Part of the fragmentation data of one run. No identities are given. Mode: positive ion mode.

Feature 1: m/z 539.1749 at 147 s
HIGH (over 20%) at m/z 539.1719.
MID (5 to 20%) at m/z 125.0996, 180.9905, 203.1408, 261.1625, 279.1536, 383.1479, 389.1389, 459.2274, 523.2419.

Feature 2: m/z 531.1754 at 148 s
HIGH (over 20%) at m/z 451.2151.
MID (5 to 20%) at m/z 393.2183, 437.2320, 452.2269, 453.2136.
LOW (up to 5%) at m/z 153.0496, 159.0638, 225.1159, 264.1143, 529.1834.

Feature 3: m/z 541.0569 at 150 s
HIGH (over 20%) at m/z 156.0104, 271.0309.
MID (5 to 20%) at m/z 272.0333.
LOW (up to 5%) at m/z 157.0131.

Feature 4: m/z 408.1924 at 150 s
HIGH (over 20%) at m/z 349.1830, 408.1923.
MID (5 to 20%) at m/z 350.1869.

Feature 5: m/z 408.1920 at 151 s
HIGH (over 20%) at m/z 349.1833, 408.1917.
MID (5 to 20%) at m/z 350.1880.
LOW (up to 5%) at m/z 351.1875.

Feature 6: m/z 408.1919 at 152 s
HIGH (over 20%) at m/z 349.1832, 408.1923.
MID (5 to 20%) at m/z 350.1852.

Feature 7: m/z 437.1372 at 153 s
HIGH (over 20%) at m/z 437.1377.
MID (5 to 20%) at m/z 379.1249.
LOW (up to 5%) at m/z 189.0453, 207.0569, 233.0679, 265.0946, 277.1009, 291.1105, 300.1610, 435.2253.

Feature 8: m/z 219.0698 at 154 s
HIGH (over 20%) at m/z 161.0629, 168.0534, 190.0684, 219.0706.
MID (5 to 20%) at m/z 117.0379, 126.0433, 139.0526, 146.0391, 177.0573, 181.0611.

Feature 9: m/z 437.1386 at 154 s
HIGH (over 20%) at m/z 437.1361.
MID (5 to 20%) at m/z 379.1252, 435.2187.
LOW (up to 5%) at m/z 157.0768, 189.0415, 203.0605, 221.0667, 247.0836, 263.1435, 291.0789.

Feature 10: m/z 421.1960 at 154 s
HIGH (over 20%) at m/z 363.1622.
MID (5 to 20%) at m/z 305.1570, 364.1677.

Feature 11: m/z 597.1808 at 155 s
HIGH (over 20%) at m/z 331.2152, 517.2243, 597.1725.
MID (5 to 20%) at m/z 251.0918, 332.2059, 367.0496, 375.2403, 439.1707, 497.2484, 518.2304.

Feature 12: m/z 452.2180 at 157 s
HIGH (over 20%) at m/z 393.2091, 452.2183.
MID (5 to 20%) at m/z 394.2128.

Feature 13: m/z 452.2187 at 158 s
HIGH (over 20%) at m/z 393.2095, 452.2186.
MID (5 to 20%) at m/z 394.2120.

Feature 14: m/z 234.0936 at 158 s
HIGH (over 20%) at m/z 234.0940.
MID (5 to 20%) at m/z 126.0422, 139.0526, 161.0655, 174.0744, 183.0770, 205.0905.
LOW (up to 5%) at m/z 168.0562, 177.0594, 189.0436.

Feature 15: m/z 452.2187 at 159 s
HIGH (over 20%) at m/z 393.2090, 452.2185.
MID (5 to 20%) at m/z 394.2114.

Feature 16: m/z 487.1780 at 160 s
HIGH (over 20%) at m/z 429.1719, 487.1756.
MID (5 to 20%) at m/z 443.2103, 467.1688.
LOW (up to 5%) at m/z 103.0404, 235.1159, 279.1486, 430.1819, 484.1756, 485.1513.

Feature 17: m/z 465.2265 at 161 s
HIGH (over 20%) at m/z 349.1826, 407.1887, 408.1919.

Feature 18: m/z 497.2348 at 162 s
HIGH (over 20%) at m/z 495.2412.
MID (5 to 20%) at m/z 437.2365, 497.2417.

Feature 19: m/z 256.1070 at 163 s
HIGH (over 20%) at m/z 161.0631, 256.1071.
MID (5 to 20%) at m/z 146.0402, 168.0544, 175.1104, 181.0388, 183.0761, 205.0901, 227.1035, 251.0781.

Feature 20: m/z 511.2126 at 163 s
HIGH (over 20%) at m/z 511.2119.
MID (5 to 20%) at m/z 509.2220.
LOW (up to 5%) at m/z 207.0559, 233.0724, 251.0936, 277.0945, 335.1091, 393.1479, 409.1768, 461.2366.

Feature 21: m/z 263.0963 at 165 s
HIGH (over 20%) at m/z 263.0964.
MID (5 to 20%) at m/z 146.0405, 168.0535, 181.0620, 190.0677, 203.0739, 212.0812, 225.0877, 234.0928, 240.0919.

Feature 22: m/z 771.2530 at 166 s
HIGH (over 20%) at m/z 103.0387, 156.0112, 285.0206, 487.2382, 488.2418.
MID (5 to 20%) at m/z 147.0644, 191.0906, 235.1155, 287.0181, 441.2331.

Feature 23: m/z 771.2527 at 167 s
HIGH (over 20%) at m/z 103.0389, 156.0104, 285.0193, 487.2394, 488.2461.
MID (5 to 20%) at m/z 133.0851, 147.0664, 235.1176, 287.0182, 441.2319.

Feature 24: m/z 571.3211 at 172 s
HIGH (over 20%) at m/z 569.2159, 569.3150.
MID (5 to 20%) at m/z 571.3204.

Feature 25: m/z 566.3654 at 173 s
HIGH (over 20%) at m/z 89.0599, 133.0855, 177.1120, 547.3312, 564.3593.
MID (5 to 20%) at m/z 548.3364.
LOW (up to 5%) at m/z 87.0441, 511.2051, 549.3425, 566.3645.

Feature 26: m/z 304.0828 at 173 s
HIGH (over 20%) at m/z 304.0842.
MID (5 to 20%) at m/z 84.0445, 170.1141, 177.0430, 182.8747, 184.0618, 198.0815, 275.0839, 281.0616, 285.1452.

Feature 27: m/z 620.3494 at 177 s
HIGH (over 20%) at m/z 245.9360, 393.9729, 413.9786, 477.9894, 540.0064, 558.0158, 561.2518, 620.3498.
MID (5 to 20%) at m/z 289.9418, 562.2521.

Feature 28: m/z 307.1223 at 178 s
HIGH (over 20%) at m/z 168.0540, 307.1228.
MID (5 to 20%) at m/z 146.0414, 159.0498, 181.0628, 183.0784, 203.0744, 225.0885, 247.1025, 251.0784.

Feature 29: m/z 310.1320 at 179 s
HIGH (over 20%) at m/z 103.0385, 310.1309.
MID (5 to 20%) at m/z 126.0929, 164.0722, 173.0820, 201.1156, 216.8302, 291.1789, 308.1292, 308.1633.

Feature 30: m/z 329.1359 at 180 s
HIGH (over 20%) at m/z 168.0544, 329.1361.
MID (5 to 20%) at m/z 103.0386, 146.0412, 159.0488, 181.0628, 203.0761, 207.0524, 225.0878, 247.1031.

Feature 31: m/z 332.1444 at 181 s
HIGH (over 20%) at m/z 330.1388, 332.1451.
MID (5 to 20%) at m/z 103.0375, 225.0900.
LOW (up to 5%) at m/z 103.0743, 113.0386, 183.0585, 193.0335, 249.0938, 277.0907.

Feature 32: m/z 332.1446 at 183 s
HIGH (over 20%) at m/z 332.1456.
MID (5 to 20%) at m/z 146.0937, 330.1409.
LOW (up to 5%) at m/z 124.0824, 147.0387, 196.0671, 207.0514, 227.0925, 265.1875, 279.1321.

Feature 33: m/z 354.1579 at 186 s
HIGH (over 20%) at m/z 354.1579.
LOW (up to 5%) at m/z 103.0404, 131.0715, 133.0904, 168.0559, 177.0612, 221.1364, 235.1201, 251.0850, 352.1527.

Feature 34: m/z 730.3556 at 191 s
HIGH (over 20%) at m/z 671.3463, 730.3563.
MID (5 to 20%) at m/z 613.3414, 672.3500.
LOW (up to 5%) at m/z 614.3464, 627.3221, 673.3487.

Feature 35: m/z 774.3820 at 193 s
HIGH (over 20%) at m/z 715.3726, 774.3815.
MID (5 to 20%) at m/z 657.3663, 716.3760, 770.4282.
LOW (up to 5%) at m/z 103.0384, 658.3694, 717.3765, 771.4291.

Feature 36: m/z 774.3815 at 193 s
HIGH (over 20%) at m/z 715.3740, 774.3823.
MID (5 to 20%) at m/z 657.3677, 716.3781, 770.4280.
LOW (up to 5%) at m/z 103.0398, 658.3721, 717.3794, 771.4344.

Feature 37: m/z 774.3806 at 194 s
HIGH (over 20%) at m/z 715.3732, 774.3816.
MID (5 to 20%) at m/z 657.3696, 716.3785, 770.4271.
LOW (up to 5%) at m/z 658.3700, 659.3575, 717.3719, 771.4285.

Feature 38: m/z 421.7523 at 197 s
HIGH (over 20%) at m/z 420.1973.

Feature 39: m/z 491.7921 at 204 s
HIGH (over 20%) at m/z 89.0611, 103.0369, 133.0834, 166.0901, 177.1112, 210.1159, 232.1320, 276.1612, 483.2779, 483.7873.

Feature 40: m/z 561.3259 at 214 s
HIGH (over 20%) at m/z 89.0583, 103.0390, 133.0854, 147.0638, 155.0999, 177.1115, 217.1075.
MID (5 to 20%) at m/z 124.0808, 239.1193, 261.1335.

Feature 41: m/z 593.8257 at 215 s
HIGH (over 20%) at m/z 89.0593, 103.0376, 133.0854, 177.1108, 593.8281.
MID (5 to 20%) at m/z 210.1138, 283.1451, 585.3128, 591.3497, 591.8441.

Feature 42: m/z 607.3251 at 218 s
HIGH (over 20%) at m/z 89.0582, 103.0388, 133.0854, 147.0644.
MID (5 to 20%) at m/z 87.0463, 131.0725, 177.1118, 191.0897, 221.1346, 239.1221.

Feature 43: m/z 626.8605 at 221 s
HIGH (over 20%) at m/z 87.0422, 103.0379, 103.0779, 133.0853, 159.0803, 217.1046, 623.0312, 624.0358, 625.0270, 626.8630.

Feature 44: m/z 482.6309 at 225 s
HIGH (over 20%) at m/z 80.0551, 87.0416, 89.0580, 102.0681, 103.0428, 124.0820, 133.0845, 155.0986, 177.1135, 221.1396.

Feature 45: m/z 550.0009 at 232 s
HIGH (over 20%) at m/z 89.0587, 103.0369, 133.0858, 177.1167, 199.1245.
MID (5 to 20%) at m/z 124.0791, 146.0945, 221.1376, 265.1624, 547.2925.

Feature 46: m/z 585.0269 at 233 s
HIGH (over 20%) at m/z 89.0606, 133.0855, 166.0884, 177.1126, 188.1058, 243.1507.
MID (5 to 20%) at m/z 124.0780, 210.1177, 221.1393, 397.2502.

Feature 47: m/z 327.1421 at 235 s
HIGH (over 20%) at m/z 213.0753, 327.1401.
MID (5 to 20%) at m/z 85.0642, 143.0870, 168.1054, 174.0542, 211.0404, 223.1275, 233.0991, 251.0767.

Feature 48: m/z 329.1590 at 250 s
HIGH (over 20%) at m/z 329.1566.
MID (5 to 20%) at m/z 104.0527, 156.0914, 172.9418, 185.0228, 244.8931, 263.1037, 265.1783, 307.0077, 309.1563.

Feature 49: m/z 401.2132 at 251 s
HIGH (over 20%) at m/z 401.2166.
MID (5 to 20%) at m/z 367.0054, 399.2756.
LOW (up to 5%) at m/z 115.9591, 161.0956, 282.2225, 315.8458, 339.2321, 361.0989, 386.2689.

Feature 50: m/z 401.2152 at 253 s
HIGH (over 20%) at m/z 401.2161.
MID (5 to 20%) at m/z 115.9598, 189.1661, 203.1195, 335.0176, 342.6743, 359.1021, 372.7568, 399.1534, 399.2816.

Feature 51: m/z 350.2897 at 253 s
HIGH (over 20%) at m/z 258.2418, 350.2895.
MID (5 to 20%) at m/z 98.0659, 127.1143, 166.1087, 183.0562, 184.1054, 189.0135, 189.0870, 348.2581.

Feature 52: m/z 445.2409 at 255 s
HIGH (over 20%) at m/z 445.2382.
MID (5 to 20%) at m/z 167.1266, 173.0781, 443.2654.
LOW (up to 5%) at m/z 177.0014, 188.8924, 283.1684, 387.2337, 401.1297, 401.2454.

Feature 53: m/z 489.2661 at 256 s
HIGH (over 20%) at m/z 489.2684.
LOW (up to 5%) at m/z 133.0858, 143.0871, 256.7442, 320.9757, 353.2170, 431.1362, 431.2611, 471.2560, 487.2497.

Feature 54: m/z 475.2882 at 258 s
HIGH (over 20%) at m/z 475.2873.
MID (5 to 20%) at m/z 227.1225, 258.9952, 319.1364, 414.1328, 417.2889, 429.1738, 431.1396, 452.2804, 472.9059.

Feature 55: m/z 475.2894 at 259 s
HIGH (over 20%) at m/z 475.2885.
MID (5 to 20%) at m/z 190.1221, 254.1320, 371.1382, 375.1118, 413.1286, 417.2882, 431.1425, 439.6659, 445.7809.

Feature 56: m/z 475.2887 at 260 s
HIGH (over 20%) at m/z 475.2841.
MID (5 to 20%) at m/z 80.0549, 267.2426, 390.7207, 413.1315, 431.1348, 431.1577, 444.8105, 449.1549, 454.1577.

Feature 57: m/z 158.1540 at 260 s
HIGH (over 20%) at m/z 158.1532.
LOW (up to 5%) at m/z 102.0861.

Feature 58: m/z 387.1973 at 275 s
HIGH (over 20%) at m/z 387.1960.
MID (5 to 20%) at m/z 143.0836, 182.1318, 183.1050, 207.1784, 265.1709, 268.2733, 306.0012, 313.0114, 349.2986.

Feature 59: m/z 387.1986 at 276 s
HIGH (over 20%) at m/z 387.1992.
MID (5 to 20%) at m/z 120.0819, 276.9958, 283.1195, 283.1450, 341.2019, 385.2996.
LOW (up to 5%) at m/z 208.0920, 226.0899, 378.4672.

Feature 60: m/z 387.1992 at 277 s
HIGH (over 20%) at m/z 387.1982.
MID (5 to 20%) at m/z 341.1923.
LOW (up to 5%) at m/z 95.0484, 97.0679, 185.1186, 195.0067, 225.0471, 313.1787, 327.0015, 355.0251.

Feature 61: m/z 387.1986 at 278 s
HIGH (over 20%) at m/z 387.2001.
MID (5 to 20%) at m/z 134.9276, 234.1547, 299.1621, 341.1931, 385.2856.
LOW (up to 5%) at m/z 131.0813, 168.1033, 171.0123, 177.1159.

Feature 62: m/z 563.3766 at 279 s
HIGH (over 20%) at m/z 563.3766.
MID (5 to 20%) at m/z 133.0852, 188.0994, 200.1559, 233.1239, 381.6985, 408.7780, 437.2026, 502.9567, 561.3024.

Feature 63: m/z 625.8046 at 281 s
HIGH (over 20%) at m/z 622.0280, 623.0309, 624.0356.
MID (5 to 20%) at m/z 243.9376, 245.9370, 247.9327, 331.9539, 393.9705, 540.0035, 593.3345.

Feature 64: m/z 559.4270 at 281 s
HIGH (over 20%) at m/z 109.0992, 169.1273, 175.1336, 541.3922, 549.9772.
MID (5 to 20%) at m/z 143.0840, 325.8814, 368.2574, 463.7959, 548.1315.

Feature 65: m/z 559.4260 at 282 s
HIGH (over 20%) at m/z 103.0796, 117.0914, 131.0730, 309.2402, 432.2112, 541.0715, 541.3865, 542.3946, 557.3234, 559.4233.

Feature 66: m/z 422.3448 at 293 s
HIGH (over 20%) at m/z 286.2748, 422.3459.
MID (5 to 20%) at m/z 124.0513, 171.1350, 176.1298, 180.1255, 235.1287, 326.2834, 330.2997, 404.3390.

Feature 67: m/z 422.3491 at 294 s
HIGH (over 20%) at m/z 422.3449.
MID (5 to 20%) at m/z 144.0804, 169.9787, 215.1518, 265.9946, 277.0061, 286.2745, 287.2750, 330.3036, 413.1471.

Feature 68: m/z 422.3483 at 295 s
HIGH (over 20%) at m/z 422.3512.
MID (5 to 20%) at m/z 132.1003, 192.1199, 226.1547, 318.3194, 330.2976, 331.2979, 338.1112, 397.3102, 415.1641.

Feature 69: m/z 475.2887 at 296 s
HIGH (over 20%) at m/z 475.2893.
MID (5 to 20%) at m/z 149.1378, 185.0329, 432.1320, 473.1524, 473.3159.
LOW (up to 5%) at m/z 149.0214, 304.2602, 330.0513, 449.1039.

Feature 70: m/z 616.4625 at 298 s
HIGH (over 20%) at m/z 117.0906, 245.9370, 254.9228, 287.9444, 331.9538, 393.9753, 475.9955, 540.0073, 599.4442, 616.4541.

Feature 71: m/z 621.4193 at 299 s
HIGH (over 20%) at m/z 540.0065, 621.4201.
MID (5 to 20%) at m/z 245.9371, 247.9342, 331.9528, 393.9699, 413.9756, 475.9937, 477.9900, 558.0173.

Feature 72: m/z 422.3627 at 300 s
HIGH (over 20%) at m/z 87.0420, 194.0567, 203.1306, 221.9866, 285.1692, 330.3049, 392.1423, 399.1898, 403.2961, 405.3085.

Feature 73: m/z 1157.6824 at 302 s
HIGH (over 20%) at m/z 415.2671, 425.2449, 443.2551, 470.2598, 488.2752, 556.3458, 669.4086, 945.5189, 946.5270, 1157.6906.

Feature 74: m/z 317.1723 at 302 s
HIGH (over 20%) at m/z 145.9845, 256.2619, 261.1209.
MID (5 to 20%) at m/z 102.0924, 210.2232, 212.2350, 257.2635, 283.1210, 300.2787.

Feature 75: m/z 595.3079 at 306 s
HIGH (over 20%) at m/z 595.3105.
MID (5 to 20%) at m/z 89.0584, 117.0907, 167.0871, 199.1251, 293.1618, 306.2004, 319.0468, 476.6908, 577.1277.

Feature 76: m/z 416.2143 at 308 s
HIGH (over 20%) at m/z 119.0854.
MID (5 to 20%) at m/z 107.0832, 120.0871, 135.0787.

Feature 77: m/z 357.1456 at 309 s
HIGH (over 20%) at m/z 332.1894, 357.1457.
MID (5 to 20%) at m/z 159.1131, 163.0303, 218.9810, 225.1068, 249.1221, 257.2668, 323.2314, 331.1947.

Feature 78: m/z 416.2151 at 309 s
HIGH (over 20%) at m/z 119.0851.
MID (5 to 20%) at m/z 120.0896, 135.0814.
LOW (up to 5%) at m/z 129.0547.

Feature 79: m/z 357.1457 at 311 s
HIGH (over 20%) at m/z 357.1497.
MID (5 to 20%) at m/z 91.0511, 121.0645, 212.2383, 257.0112, 276.0330, 300.2861, 314.1832, 317.2081, 331.2137.

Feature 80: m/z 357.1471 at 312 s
HIGH (over 20%) at m/z 357.1467.
MID (5 to 20%) at m/z 95.0842, 137.0949, 299.2106, 314.1785, 333.1909.
LOW (up to 5%) at m/z 109.1051, 177.1608, 215.1764, 241.0871.

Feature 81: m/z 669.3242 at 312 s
HIGH (over 20%) at m/z 357.1474, 358.1561.
MID (5 to 20%) at m/z 131.0714, 144.0730, 346.1371, 359.1416, 375.1528, 382.1891, 480.4157, 512.2771.

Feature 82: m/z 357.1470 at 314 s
HIGH (over 20%) at m/z 357.1436.
MID (5 to 20%) at m/z 83.0903, 121.0692, 132.0916, 142.9406, 148.1245, 172.1202, 233.1288, 298.1824, 355.1275.

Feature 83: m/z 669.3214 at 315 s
HIGH (over 20%) at m/z 357.1473.
MID (5 to 20%) at m/z 133.0814, 135.1144, 177.1158, 358.1519, 490.3527, 552.4730, 571.3354, 572.3439, 667.3367.

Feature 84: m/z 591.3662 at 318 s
HIGH (over 20%) at m/z 591.3721.
MID (5 to 20%) at m/z 162.1349, 177.1206, 177.1535, 352.1826, 354.0857, 545.3415, 547.7098, 587.8153, 588.3858.

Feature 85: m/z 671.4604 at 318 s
HIGH (over 20%) at m/z 357.1457, 358.1510.
MID (5 to 20%) at m/z 120.0815, 131.0702, 233.1708, 359.1465, 375.1678, 657.4777, 669.3889, 671.4579.

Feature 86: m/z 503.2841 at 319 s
HIGH (over 20%) at m/z 503.2845.
MID (5 to 20%) at m/z 87.0414, 174.0785, 201.1220, 399.2347, 407.8450, 454.1903, 457.2931, 459.1349, 463.1651.

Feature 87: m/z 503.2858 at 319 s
HIGH (over 20%) at m/z 133.0890, 503.2808.
MID (5 to 20%) at m/z 99.0777, 200.1997, 242.2479, 253.1364, 327.2194, 367.2093, 457.2835, 458.2794.

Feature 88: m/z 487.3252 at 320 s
HIGH (over 20%) at m/z 437.1872, 487.3246.
MID (5 to 20%) at m/z 199.0146, 381.1586, 419.1411, 419.1746, 426.1557, 444.1461, 453.2544, 469.3411.

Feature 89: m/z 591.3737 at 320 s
HIGH (over 20%) at m/z 591.3707.
MID (5 to 20%) at m/z 89.0597, 101.0384, 133.0822, 181.1026, 217.1317, 285.1907, 317.2153, 383.1822, 545.3624.

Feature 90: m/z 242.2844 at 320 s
HIGH (over 20%) at m/z 242.2845.
MID (5 to 20%) at m/z 175.1455.

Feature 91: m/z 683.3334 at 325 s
HIGH (over 20%) at m/z 357.1471, 371.1669, 372.1637.
MID (5 to 20%) at m/z 79.0554, 155.0704, 166.0899, 358.1628, 359.1541, 375.1469, 399.6990.

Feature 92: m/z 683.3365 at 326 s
HIGH (over 20%) at m/z 357.1489, 358.1519, 371.1645, 372.1599, 680.4730.
MID (5 to 20%) at m/z 89.0576, 102.0680, 336.1774, 680.9076, 681.4564.

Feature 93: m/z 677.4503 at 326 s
HIGH (over 20%) at m/z 177.1142, 349.1744, 677.4448.
MID (5 to 20%) at m/z 131.0902, 247.2010, 265.1414, 299.2140, 313.2213, 367.1942, 675.4763.

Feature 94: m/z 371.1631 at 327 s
HIGH (over 20%) at m/z 371.1626.
MID (5 to 20%) at m/z 77.0114, 214.0657, 258.9906, 290.9279, 309.1980, 332.2161, 347.2021, 348.0057, 349.6914.

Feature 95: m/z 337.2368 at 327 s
HIGH (over 20%) at m/z 335.1568, 337.2340.
MID (5 to 20%) at m/z 98.0669, 107.0826, 115.0551, 171.1199, 185.0853, 191.1757, 213.1663, 238.0535.

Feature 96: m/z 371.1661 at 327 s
HIGH (over 20%) at m/z 371.1679.
MID (5 to 20%) at m/z 91.0561, 169.0507, 177.1550, 219.1165, 249.1812, 346.2062, 347.2110, 366.2447, 369.0511.

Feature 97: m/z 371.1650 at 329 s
HIGH (over 20%) at m/z 371.1642.
MID (5 to 20%) at m/z 126.9845, 133.1026, 160.0847, 186.0721, 324.1561, 328.1678, 328.1996, 339.1726, 369.3045.

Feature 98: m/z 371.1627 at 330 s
HIGH (over 20%) at m/z 371.1602.
MID (5 to 20%) at m/z 79.0558, 149.1307, 165.1294, 214.0546, 310.8896, 346.2229, 348.0307, 369.2277, 369.2938.

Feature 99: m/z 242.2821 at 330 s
HIGH (over 20%) at m/z 242.2857.
MID (5 to 20%) at m/z 81.0749, 84.0869, 85.0962, 90.9485, 209.1191.

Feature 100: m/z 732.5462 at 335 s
HIGH (over 20%) at m/z 93.0722, 115.0731, 117.0920, 131.0701, 371.1601, 691.0703, 732.5548.
MID (5 to 20%) at m/z 465.3507, 545.9657, 626.8475.

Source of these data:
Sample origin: Homo sapiens
Mass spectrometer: maXis
Study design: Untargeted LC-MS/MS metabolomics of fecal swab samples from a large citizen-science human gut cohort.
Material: feces
Extract: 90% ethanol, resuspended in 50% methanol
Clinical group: unhealthy (not otherwise specified)
Dataset: AmericanGut3K dataset
Tags: Fecal
Repository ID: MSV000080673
